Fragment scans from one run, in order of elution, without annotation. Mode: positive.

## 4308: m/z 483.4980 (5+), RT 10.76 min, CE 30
168.1068:169 177.1121:999 180.1023:81 199.1251:432 199.6264:81 221.1385:554 221.6399:89 243.1518:241 265.1642:168 283.1748:108 287.1403:88 327.2018:79 359.1588:133 371.2284:78

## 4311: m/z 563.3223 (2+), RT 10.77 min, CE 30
87.0441:222 88.0232:133 89.0597:916 103.0389:122 110.0362:999 133.0859:543 149.0233:103 177.1121:184 193.0496:244 237.0758:140 281.1020:272 325.1284:182 369.1545:127 554.8100:137

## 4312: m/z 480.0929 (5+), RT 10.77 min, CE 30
168.1070:129 175.0970:76 177.1122:999 199.1252:370 199.6274:67 221.1386:382 221.6401:63 243.1520:145 265.1655:129 283.1746:160 327.2021:76 371.2286:77 415.2552:65 547.3339:67

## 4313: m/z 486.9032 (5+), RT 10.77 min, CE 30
168.1075:161 175.0970:87 177.1122:999 199.1253:596 221.1386:653 221.6405:141 229.6520:148 243.1514:331 251.6647:91 265.1642:245 283.1754:112 309.1907:92 327.2028:90 371.2271:85

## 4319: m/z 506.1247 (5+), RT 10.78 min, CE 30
177.1122:999 199.1254:343 221.1387:553 221.6406:105 229.6518:131 243.1516:227 251.6648:139 265.1647:171 270.8402:103 273.6782:134 283.1750:105 285.5161:99 300.1916:112 591.3651:97

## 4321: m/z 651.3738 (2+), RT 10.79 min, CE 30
110.0362:208 133.0859:377 149.0235:235 177.1122:118 193.0496:861 194.0529:64 237.0759:999 238.0795:89 281.1019:92 325.1284:69 642.8616:125 643.3636:62 651.3753:197 1048.6479:76

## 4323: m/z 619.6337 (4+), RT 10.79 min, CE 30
175.0966:105 177.1122:999 199.1254:363 207.6388:116 221.1387:579 221.6401:123 229.6520:262 237.0757:123 243.1516:321 251.6649:217 265.1653:182 270.8399:101 273.6780:130 283.1754:115

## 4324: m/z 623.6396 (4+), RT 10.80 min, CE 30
177.1122:999 199.1252:367 207.6388:148 221.1386:644 229.6520:226 243.1516:251 251.6646:241 256.1649:103 265.1646:191 273.6782:167 283.1750:119 285.5152:147 295.6909:141 300.1912:136

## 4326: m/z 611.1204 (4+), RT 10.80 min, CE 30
168.1070:150 175.0965:116 177.1121:999 180.1019:128 190.1200:99 199.1252:429 199.6265:82 221.1386:500 237.0757:74 243.1517:175 265.1645:126 283.1751:115 327.2010:81 371.2276:69

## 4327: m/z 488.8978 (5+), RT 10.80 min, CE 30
168.1069:174 175.0968:70 177.1122:999 177.6142:82 178.1156:68 190.1199:74 199.1253:430 199.6268:71 221.1387:481 221.6410:73 243.1518:141 265.1644:109 283.1758:131 327.2020:93

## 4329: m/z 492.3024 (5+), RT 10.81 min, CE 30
175.0969:89 177.1121:999 177.6140:72 190.1201:67 199.1252:395 199.6264:82 221.1386:531 221.6390:93 229.6517:72 243.1516:196 265.1638:118 283.1739:89 309.1907:69 327.2025:87

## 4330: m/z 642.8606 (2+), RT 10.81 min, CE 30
89.0597:437 110.0362:217 133.0858:323 149.0234:147 177.1120:127 193.0495:402 194.0527:29 221.1385:70 237.0758:999 238.0792:83 281.1017:81 325.1284:45 369.1547:39 1048.6464:53

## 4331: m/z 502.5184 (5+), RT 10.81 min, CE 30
175.0968:87 177.1122:999 199.1255:361 221.1386:543 221.6406:90 229.6521:204 243.1522:201 251.6651:207 265.1651:226 273.6784:127 283.1751:98 285.5155:82 295.6926:90 327.2015:86

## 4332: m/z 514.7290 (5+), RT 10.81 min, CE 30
177.1122:999 199.1253:398 221.1386:643 221.6403:117 229.6518:183 243.1515:230 251.6647:135 265.1649:179 273.6779:136 283.1750:136 285.5154:105 317.7046:101 508.1204:110 508.3183:118

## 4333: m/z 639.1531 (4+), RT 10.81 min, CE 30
177.1121:999 199.1253:358 221.1385:581 229.6519:233 243.1519:206 251.6646:239 265.1646:160 273.6779:193 630.6423:239 634.6487:316 634.8982:592 635.1483:320 635.3964:186 639.1553:250

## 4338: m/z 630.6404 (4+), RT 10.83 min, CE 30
175.0965:107 177.1121:999 199.1253:393 207.6388:100 221.1384:597 229.6519:206 243.1514:253 251.6645:210 265.1649:205 270.8399:103 273.6781:140 283.1752:110 295.6914:103 627.1356:137

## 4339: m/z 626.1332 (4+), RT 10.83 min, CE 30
175.0965:88 177.1121:999 178.1155:76 199.1252:388 221.1385:687 221.6403:100 229.6518:90 243.1515:303 251.6650:86 265.1646:199 270.8405:87 283.1753:109 285.5154:74 309.1912:77

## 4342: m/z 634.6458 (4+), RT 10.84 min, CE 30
177.1122:843 193.0496:311 199.1255:280 221.1388:507 229.6521:140 237.0760:999 238.0795:160 243.1515:198 251.6649:176 265.1648:145 273.6781:153 281.1024:233 283.1750:122 295.6913:118

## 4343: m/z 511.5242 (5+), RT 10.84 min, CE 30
177.1123:999 199.1253:436 207.6385:98 221.1388:655 221.6410:131 229.6519:193 243.1518:292 251.6647:182 265.1649:225 273.6779:100 283.1746:119 285.5157:99 317.7052:98 327.2013:107

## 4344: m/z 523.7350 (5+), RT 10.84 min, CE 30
199.1254:596 221.1389:999 229.6521:295 243.1519:335 251.6652:282 265.1647:249 273.6784:193 283.1757:171 285.5159:173 295.6916:200 300.1912:182 516.7245:235 516.9254:365 517.1246:250

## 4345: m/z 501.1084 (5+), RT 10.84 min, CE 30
175.0965:103 177.1122:999 190.1203:88 199.1256:420 199.6270:82 221.1386:486 221.6406:76 229.6518:104 243.1517:253 265.1644:175 283.1755:102 327.2010:97 353.2174:67 371.2291:72

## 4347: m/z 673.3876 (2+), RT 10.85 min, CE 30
110.0363:184 133.0859:379 149.0235:209 177.1122:130 193.0496:817 194.0531:54 237.0760:999 238.0794:88 281.1023:85 325.1286:54 664.8749:126 665.3750:60 673.3885:268 1092.6722:67

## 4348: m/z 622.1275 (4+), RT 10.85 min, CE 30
175.0965:94 177.1122:999 190.1206:109 193.0493:111 199.1254:430 199.6272:81 221.1386:513 221.6396:120 237.0760:174 243.1521:284 265.1651:138 283.1758:113 325.1273:98 327.2019:78

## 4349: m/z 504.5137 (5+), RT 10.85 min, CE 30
175.0967:112 177.1122:999 190.1201:89 193.0500:115 199.1253:400 207.6392:138 221.1388:662 229.6521:95 243.1523:288 251.6648:97 265.1648:188 283.1747:133 285.5158:90 327.2023:93

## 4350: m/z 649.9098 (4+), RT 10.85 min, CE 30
199.1253:523 221.1387:947 229.6520:366 237.0762:382 243.1517:354 251.6650:340 265.1649:274 273.6780:278 641.6492:356 645.6553:586 645.9050:999 646.1547:772 646.4059:297 649.9119:333

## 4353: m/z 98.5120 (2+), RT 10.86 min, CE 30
52.8504:79 55.0548:213 57.9354:253 60.8899:82 70.0655:161 71.8995:81 79.0545:323 81.0701:999 87.0043:292 88.0042:105 97.0095:199 113.9635:251 144.2000:86 154.9908:92

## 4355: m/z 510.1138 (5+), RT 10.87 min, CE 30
175.0966:74 177.1121:999 178.1152:68 190.1198:83 199.1252:401 199.6274:88 221.1386:532 221.6402:93 243.1517:234 265.1648:198 283.1752:121 327.2018:90 371.2262:87 415.2549:70

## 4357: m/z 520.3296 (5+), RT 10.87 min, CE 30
190.1202:158 199.1253:527 207.6386:207 221.1386:999 221.6400:178 229.6516:217 243.1516:395 251.6646:228 265.1646:321 270.8398:179 273.6774:210 283.1743:161 285.5158:193 317.7051:137

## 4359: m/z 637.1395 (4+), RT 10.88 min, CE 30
175.0966:110 177.1121:999 193.0495:189 199.1252:424 199.6268:109 221.1386:647 221.6405:110 237.0759:547 238.0791:188 243.1517:303 265.1648:200 270.8403:107 283.1747:130 309.1917:104

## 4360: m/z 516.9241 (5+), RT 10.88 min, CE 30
190.1202:150 199.1254:576 199.6276:195 207.6387:180 221.1385:999 221.6403:230 229.6519:301 243.1513:499 251.6646:239 265.1645:305 273.6779:181 283.1748:210 285.5164:173 327.2014:168

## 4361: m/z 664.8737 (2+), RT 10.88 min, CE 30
102.0675:43 110.0362:217 117.0909:42 133.0858:449 149.0234:143 177.1121:162 193.0495:374 221.1385:84 237.0758:999 238.0793:88 281.1019:111 325.1281:49 369.1553:42 1092.6746:63

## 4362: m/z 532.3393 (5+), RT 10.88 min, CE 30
199.1253:617 221.1386:999 229.6518:289 243.1516:400 251.6651:263 265.1646:220 273.6774:203 285.5146:158 300.1913:195 317.7039:168 525.5292:254 525.7301:351 525.9313:221 529.1360:158

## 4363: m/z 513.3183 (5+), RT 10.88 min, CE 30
177.1122:999 178.1155:91 190.1199:100 199.1251:453 199.6260:98 207.6384:90 221.1385:687 221.6400:144 229.6523:135 243.1516:289 251.6650:113 265.1650:218 270.8405:115 327.2022:88

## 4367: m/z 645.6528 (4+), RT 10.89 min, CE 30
177.1122:999 199.1254:360 199.6275:102 207.6379:97 221.1387:490 229.6519:245 243.1516:267 251.6644:157 265.1633:172 270.8403:106 273.6772:160 283.1754:125 285.5160:104 339.7152:102

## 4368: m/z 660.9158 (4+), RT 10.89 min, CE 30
199.1251:466 221.1387:752 229.6518:281 243.1515:290 251.6646:374 265.1644:244 273.6777:244 652.4055:208 652.6530:331 656.6618:530 656.9105:999 657.1612:672 657.4118:291 660.9205:405

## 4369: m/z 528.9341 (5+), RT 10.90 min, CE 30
199.1252:619 207.6386:231 221.1386:999 221.6407:168 229.6520:359 243.1515:472 251.6646:322 265.1645:352 270.8395:168 273.6778:230 283.1749:188 285.5151:194 295.6912:201 300.1908:169

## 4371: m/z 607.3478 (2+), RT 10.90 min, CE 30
87.0441:183 88.0232:117 89.0597:819 110.0362:999 133.0858:566 149.0234:126 177.1120:185 193.0495:288 237.0759:147 281.1021:305 325.1282:190 369.1546:133 598.8352:177 599.3378:96

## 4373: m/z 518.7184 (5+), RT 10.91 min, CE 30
178.1153:124 190.1196:175 199.1252:716 199.6270:170 221.1386:999 221.6405:159 229.6521:207 243.1516:418 265.1646:307 283.1751:203 309.1919:138 327.2016:162 371.2276:109 415.2529:111

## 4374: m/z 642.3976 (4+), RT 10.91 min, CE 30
177.1121:999 193.0498:272 199.1254:312 221.1387:480 229.6518:168 237.0761:299 243.1518:181 251.6648:155 281.1016:143 325.1287:195 638.1432:272 638.3936:506 638.6432:288 642.4023:180

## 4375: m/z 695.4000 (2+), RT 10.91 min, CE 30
110.0362:203 133.0858:335 149.0234:196 177.1121:115 193.0495:691 237.0758:999 238.0792:89 281.1021:95 325.1284:54 369.1546:51 686.8868:103 687.3900:50 695.4008:239 1136.6992:57

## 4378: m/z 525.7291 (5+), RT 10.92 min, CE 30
199.1254:557 199.6271:124 207.6388:168 221.1387:999 221.6407:142 229.6521:263 243.1519:386 251.6648:163 256.1643:123 265.1648:247 273.6780:119 283.1755:118 285.5161:135 300.1921:145

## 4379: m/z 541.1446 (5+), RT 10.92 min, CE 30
199.1254:584 207.6387:193 221.1387:999 229.6521:277 243.1517:410 251.6651:286 265.1646:309 273.6783:231 283.1750:193 285.5157:189 300.1912:205 534.3348:254 534.5356:336 534.7361:314

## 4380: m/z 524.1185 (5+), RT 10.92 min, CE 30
190.1199:147 199.1253:772 199.6272:184 221.1387:999 221.6398:147 243.1517:349 265.1650:244 283.1753:235 309.1916:104 327.2014:155 371.2283:131 415.2550:131 459.2827:128 470.3101:127

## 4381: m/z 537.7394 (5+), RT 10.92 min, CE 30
199.1256:625 207.6392:229 221.1387:999 229.6520:329 243.1517:473 251.6653:272 265.1649:291 270.8404:156 273.6784:214 283.1752:173 285.5155:186 295.6915:164 300.1905:216 309.1918:145

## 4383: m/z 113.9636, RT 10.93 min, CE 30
54.7367:276 56.4726:298 97.4212:683 97.4279:999

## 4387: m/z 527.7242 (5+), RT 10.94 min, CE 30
190.1203:110 199.1254:657 199.6271:157 221.1388:999 221.6402:106 229.6522:117 243.1517:375 243.6535:93 256.1641:94 265.1647:337 283.1756:186 309.1922:95 327.2016:142 371.2282:105

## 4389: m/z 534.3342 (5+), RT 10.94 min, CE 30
190.1198:153 199.1254:645 199.6270:154 207.6392:185 221.1388:999 221.6404:177 229.6519:302 237.0766:186 243.1520:406 251.6647:280 265.1648:367 273.6777:151 283.1758:200 285.5156:186

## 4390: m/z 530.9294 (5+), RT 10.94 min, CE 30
190.1202:131 199.1254:588 207.6390:151 221.1389:999 229.6519:185 243.1517:462 243.6535:142 251.6655:199 265.1650:314 270.8402:155 273.6772:129 283.1757:204 327.2014:152 353.2172:119

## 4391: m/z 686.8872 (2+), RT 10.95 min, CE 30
102.0675:35 110.0363:230 133.0860:363 149.0236:142 177.1122:135 193.0497:384 221.1388:77 237.0760:999 238.0793:93 251.6644:35 281.1022:161 325.1285:59 369.1550:47 1136.7030:50

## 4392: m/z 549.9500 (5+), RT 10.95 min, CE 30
199.1255:690 221.1388:999 229.6519:317 243.1516:321 251.6649:244 265.1649:299 273.6780:230 300.1916:180 317.7042:184 543.1409:241 543.3414:446 543.5413:270 546.7468:284 546.9462:213

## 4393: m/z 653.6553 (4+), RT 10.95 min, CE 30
199.1255:511 221.1388:631 229.6521:319 243.1517:334 251.6644:205 258.6551:176 265.1640:157 273.6780:173 645.1438:227 649.1506:481 649.4004:745 649.6500:472 649.8997:219 653.6567:999

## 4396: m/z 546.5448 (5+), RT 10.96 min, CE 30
199.1252:557 207.6388:203 221.1386:999 229.6519:306 243.1517:409 251.6647:280 265.1648:304 270.8397:161 273.6776:173 283.1750:181 285.5161:144 295.6908:162 300.1904:197 327.2019:142

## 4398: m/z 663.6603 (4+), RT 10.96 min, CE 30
193.0498:547 199.1255:547 221.1386:999 221.6395:203 229.6513:304 237.0759:847 243.1515:366 251.6645:271 265.1653:246 273.6790:168 325.1287:182 655.9008:183 660.1575:437 660.4045:502

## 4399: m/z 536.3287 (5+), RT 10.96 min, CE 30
190.1200:140 199.1254:679 221.1387:999 221.6404:165 229.6523:144 243.1518:368 265.1649:312 283.1755:192 319.2427:232 327.2027:141 337.2531:643 483.3228:798 501.3330:497 519.3434:580

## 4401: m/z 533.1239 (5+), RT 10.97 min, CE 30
190.1199:155 199.1254:844 199.6273:107 207.0653:121 221.1387:999 221.6403:203 243.1515:345 265.1649:247 283.1753:236 309.1906:121 327.2024:174 371.2280:173 415.2541:117 459.2802:122

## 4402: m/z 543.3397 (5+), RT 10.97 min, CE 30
190.1205:149 199.1254:694 207.6388:154 221.1387:999 221.6402:175 229.6520:267 243.1514:406 251.6653:253 256.1646:150 265.1653:357 270.8416:215 273.6782:204 283.1759:161 309.1916:186

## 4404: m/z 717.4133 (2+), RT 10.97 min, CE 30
110.0363:195 133.0859:302 149.0235:154 177.1122:99 193.0496:471 237.0760:999 238.0794:90 281.1022:91 325.1284:47 699.8962:47 708.9015:112 709.4035:54 717.4147:293 1180.7250:58

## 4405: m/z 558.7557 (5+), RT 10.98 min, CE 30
199.1252:624 207.6387:196 221.1386:999 221.6405:180 229.6521:282 243.1516:316 251.6646:248 265.1648:279 273.6783:181 285.5161:194 295.6911:206 551.9460:241 552.1458:380 552.3456:255

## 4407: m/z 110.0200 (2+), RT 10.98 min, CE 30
54.9135:193 58.7178:197 67.9444:237 76.4950:180 88.1247:239 97.4228:999 129.7193:214 166.6939:215

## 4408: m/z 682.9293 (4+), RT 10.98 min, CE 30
199.1252:570 221.1384:818 229.6524:316 243.1515:274 251.6642:241 265.1640:194 273.6774:268 674.6701:220 678.6735:394 678.9241:999 679.1743:699 679.4189:223 682.9390:444 831.5118:166

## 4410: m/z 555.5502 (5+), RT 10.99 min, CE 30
199.1253:681 207.6392:172 221.1385:999 221.6403:163 229.6519:223 243.1516:449 251.6649:297 265.1646:225 270.8399:180 273.6778:176 283.1747:145 285.5154:173 295.6916:160 353.2170:151

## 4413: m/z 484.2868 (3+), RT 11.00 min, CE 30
102.0675:51 110.0363:235 117.0911:57 124.0805:53 133.0858:459 149.0234:330 177.1120:200 193.0495:858 194.0535:82 237.0758:999 238.0796:106 395.2928:50 431.3122:51 717.4069:58

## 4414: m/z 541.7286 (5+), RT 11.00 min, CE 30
190.1200:198 199.1252:765 199.6265:151 221.1385:999 221.6406:146 243.1512:372 243.6531:95 265.1642:217 283.1749:210 309.1910:94 327.2016:165 371.2275:145 415.2540:108 459.2798:110

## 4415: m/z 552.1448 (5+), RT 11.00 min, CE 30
190.1198:161 199.1252:704 207.6387:167 221.1386:999 221.6398:192 229.6521:266 243.1516:390 251.6650:262 265.1649:311 270.8395:200 273.6779:205 283.1746:216 285.5154:171 309.1909:165

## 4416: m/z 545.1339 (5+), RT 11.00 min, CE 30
190.1200:224 199.1254:769 199.6268:159 221.1387:999 221.6404:180 229.6520:120 243.1519:389 251.6647:123 265.1647:265 270.8403:119 283.1753:193 309.1910:109 371.2268:125 415.2527:113

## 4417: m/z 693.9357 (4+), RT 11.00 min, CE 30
193.0497:432 199.1253:396 221.1387:754 229.6522:294 237.0762:573 243.1517:268 251.6648:324 273.6778:253 685.6758:264 689.6808:566 689.9306:999 690.1812:735 690.4307:227 693.9378:709

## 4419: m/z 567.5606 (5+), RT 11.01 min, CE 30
199.1253:660 221.1387:999 229.6520:290 243.1519:347 251.6649:230 265.1650:223 273.6778:222 300.1916:167 560.7529:177 560.9515:325 561.1520:326 561.3518:203 564.3585:311 564.5557:204

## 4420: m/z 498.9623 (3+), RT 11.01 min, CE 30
110.0363:128 133.0859:422 149.0235:312 177.1121:201 193.0496:999 194.0529:106 221.1389:79 229.6521:48 237.0759:731 238.0795:76 634.8889:61 643.4081:67 739.4266:68 739.9267:59

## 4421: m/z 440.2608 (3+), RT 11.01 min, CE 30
110.0363:999 110.5379:105 133.0860:421 149.0233:114 177.1126:189 193.0495:193 237.0758:100 251.1206:129 273.1329:164 281.1025:207 295.1465:184 325.1290:210 369.1559:143 413.1829:106

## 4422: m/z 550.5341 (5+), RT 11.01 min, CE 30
190.1199:48 199.1255:217 199.6270:45 207.0655:999 208.0689:93 221.1388:303 221.6405:42 243.1518:109 265.1650:70 283.1753:62 327.2013:49 371.2287:36 533.2597:209 534.2619:70

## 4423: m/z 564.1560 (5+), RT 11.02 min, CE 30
199.1256:530 207.6391:197 221.1388:999 221.6408:169 229.6523:246 243.1518:401 251.6651:306 265.1650:291 270.8400:141 273.6782:206 283.1748:176 295.6907:183 300.1917:163 309.1910:149

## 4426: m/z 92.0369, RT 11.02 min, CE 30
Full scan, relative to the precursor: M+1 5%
52.0188:999 89.0019:784

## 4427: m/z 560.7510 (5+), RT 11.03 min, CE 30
199.1255:666 199.6273:137 207.6389:161 221.1387:999 221.6403:172 229.6520:295 243.1519:391 251.6649:241 265.1650:292 270.8405:185 273.6777:164 283.1753:142 285.5160:147 309.1909:138

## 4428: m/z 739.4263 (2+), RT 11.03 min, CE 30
110.0363:190 133.0859:305 149.0235:134 177.1122:105 193.0496:400 237.0759:999 238.0794:90 281.1024:111 325.1287:47 369.1545:55 730.9145:111 731.4158:72 739.4276:390 1224.7534:63

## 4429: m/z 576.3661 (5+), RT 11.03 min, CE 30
199.1254:701 207.6389:208 221.1388:999 229.6521:285 243.1521:392 251.6652:251 265.1646:238 273.6779:193 569.5571:271 569.7585:408 569.9556:345 570.1570:208 573.1620:446 573.3634:291

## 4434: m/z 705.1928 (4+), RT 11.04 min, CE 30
199.1253:253 221.1389:585 229.6516:221 243.1523:231 251.6649:189 265.1656:136 273.6773:178 696.6825:254 700.6882:490 700.9376:752 701.1894:604 701.4365:334 705.1943:999 846.1911:152

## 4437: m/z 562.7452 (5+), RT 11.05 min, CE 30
199.1252:690 199.6271:162 221.1385:999 221.6405:181 229.6520:140 243.1517:407 243.6529:109 251.6640:120 265.1646:358 283.1753:211 309.1913:145 327.2014:168 371.2271:122 415.2535:106

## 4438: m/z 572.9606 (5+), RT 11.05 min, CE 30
199.1254:646 199.6274:172 207.6389:191 221.1387:999 229.6524:372 243.1517:431 251.6646:270 265.1648:343 270.8401:200 273.6784:213 283.1755:216 285.5160:186 295.6910:204 353.2175:155

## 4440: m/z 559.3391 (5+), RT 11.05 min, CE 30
199.1253:809 199.6268:166 212.1332:91 221.1386:999 221.6402:207 239.1489:89 243.1516:394 243.6533:101 265.1644:294 283.1751:214 309.1908:112 327.2009:154 371.2272:112 415.2538:117

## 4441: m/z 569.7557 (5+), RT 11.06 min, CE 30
199.1252:660 221.1386:999 221.6403:159 229.6516:324 243.1516:462 243.6534:148 251.6642:278 265.1645:351 273.6777:193 283.1754:165 285.5161:167 295.6918:148 300.1920:153 317.7046:147

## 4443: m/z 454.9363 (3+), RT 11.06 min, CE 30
110.0362:999 110.5379:103 133.0858:401 149.0234:98 176.0754:78 177.1123:128 193.0495:179 237.0760:115 273.1326:103 281.1024:212 295.1464:116 317.1601:96 325.1284:140 369.1548:154

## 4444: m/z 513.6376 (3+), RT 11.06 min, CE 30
110.0362:171 133.0858:451 149.0234:330 177.1121:187 193.0495:958 194.0528:82 221.1385:88 237.0759:999 238.0791:122 281.1020:67 634.8925:73 643.4068:72 665.4189:71 761.4417:75

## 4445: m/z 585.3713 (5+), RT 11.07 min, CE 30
207.6385:194 221.1385:999 229.6519:316 243.1516:398 251.6649:344 265.1649:268 273.6780:255 578.3616:351 578.5620:479 578.7621:410 578.9611:218 581.7672:259 581.9673:532 582.1678:416

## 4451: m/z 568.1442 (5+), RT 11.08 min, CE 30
199.1253:721 199.6272:135 219.1225:96 221.1386:999 221.6405:167 239.1486:82 243.1516:367 243.6533:95 265.1646:297 283.1753:242 309.1912:100 327.2017:148 371.2281:119 415.2545:144

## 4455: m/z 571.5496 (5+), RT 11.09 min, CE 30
199.1252:779 199.6269:138 221.1385:999 221.6401:160 229.6518:173 243.1518:434 251.6647:171 265.1647:366 279.8395:105 283.1753:210 309.1913:136 327.2014:130 371.2282:124 415.2552:102

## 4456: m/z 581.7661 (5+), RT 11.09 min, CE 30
199.6272:171 207.6385:232 221.1385:999 221.6399:168 229.6517:264 243.1514:333 251.6652:239 265.1646:298 273.6775:217 283.1756:192 295.6914:174 353.2175:172 394.2758:248 412.2852:171

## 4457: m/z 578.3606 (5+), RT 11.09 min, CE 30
199.1254:690 199.6270:200 207.6387:175 221.1386:999 221.6405:225 229.6517:262 243.1515:431 251.6642:263 265.1648:338 270.8401:195 283.1754:182 285.5154:164 575.7574:189 575.9544:175

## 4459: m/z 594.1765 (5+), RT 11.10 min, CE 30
207.0654:556 221.1386:999 229.6520:303 243.1515:371 251.6647:259 265.1646:269 273.6778:209 587.1675:226 587.3677:383 587.5677:370 590.5726:257 590.7734:537 590.9720:538 591.1725:224

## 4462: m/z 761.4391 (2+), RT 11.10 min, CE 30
110.0362:366 133.0858:477 149.0234:197 177.1122:172 193.0495:520 221.1384:65 237.0758:999 238.0792:83 281.1021:495 325.1286:139 369.1540:60 752.9263:188 753.4285:100 761.4407:606

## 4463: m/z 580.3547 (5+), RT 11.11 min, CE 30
199.1253:705 199.6268:117 221.1386:999 221.6405:158 229.6521:147 243.1515:399 265.1649:358 283.1750:211 309.1909:144 327.2022:142 337.2530:156 371.2272:102 394.2744:208 412.2851:120

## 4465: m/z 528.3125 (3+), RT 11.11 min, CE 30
110.0362:161 133.0858:403 149.0234:250 177.1121:181 193.0495:759 194.0529:69 221.1385:83 237.0758:999 238.0793:106 281.1020:63 656.9047:70 665.4206:75 665.9194:59 687.4332:55

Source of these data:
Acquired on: Thermo Scientific Q Exactive Plus
